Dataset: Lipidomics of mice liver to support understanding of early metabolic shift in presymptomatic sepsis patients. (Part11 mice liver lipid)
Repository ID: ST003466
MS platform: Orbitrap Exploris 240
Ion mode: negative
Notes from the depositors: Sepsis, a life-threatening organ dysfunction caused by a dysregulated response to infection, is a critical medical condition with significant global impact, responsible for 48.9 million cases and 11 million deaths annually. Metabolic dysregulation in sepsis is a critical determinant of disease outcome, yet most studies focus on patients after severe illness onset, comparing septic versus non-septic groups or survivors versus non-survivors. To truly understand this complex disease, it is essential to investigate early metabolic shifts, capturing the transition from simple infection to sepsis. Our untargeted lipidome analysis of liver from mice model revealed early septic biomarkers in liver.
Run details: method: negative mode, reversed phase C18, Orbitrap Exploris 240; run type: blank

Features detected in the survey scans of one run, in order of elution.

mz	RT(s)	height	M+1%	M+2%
601.804	1224	3.9e4	-	-
851.824	1224	3.9e4	-	-
209.079	1224	3.1e4	-	-
520.838	1224	2.7e4	-	-
227.967	1225	2.6e4	-	-
492.821	1225	5.0e4	-	-
396.146	1225	4.3e4	-	-
227.492	1225	3.7e4	-	-
512.167	1225	3.0e4	-	-
631.824	1226	5.5e4	-	-
910.775	1226	5.4e4	-	-
683.830	1226	3.7e4	-	-
205.840	1226	3.0e4	-	-
837.783	1226	3.0e4	-	-
438.873	1226	2.5e4	-	-
404.882	1227	3.3e4	-	-
410.161	1227	3.1e4	-	-
417.899	1227	4.8e4	-	-
977.773	1227	3.2e4	-	-
355.158	1228	4.5e4	-	-
764.770	1228	4.5e4	-	-
580.913	1228	4.1e4	-	-
293.178	1228	3.7e4	-	-
659.829	1228	3.7e4	-	-
239.067	1228	2.5e4	-	-
511.885	1229	5.5e4	-	-
295.955	1229	3.6e4	-	-
217.866	1229	3.2e4	-	-
340.899	1229	2.7e4	-	-
228.963	1229	3.7e4	-	-
710.760	1229	3.4e4	-	-
386.939	1229	2.7e4	-	-
722.786	1230	4.8e4	-	-
221.903	1230	3.2e4	-	-
976.764	1231	5.3e4	-	-
803.830	1231	4.0e4	-	-
354.848	1231	3.3e4	-	-
327.921	1231	3.8e4	-	-
773.807	1231	3.7e4	-	-
522.915	1231	3.6e4	-	-
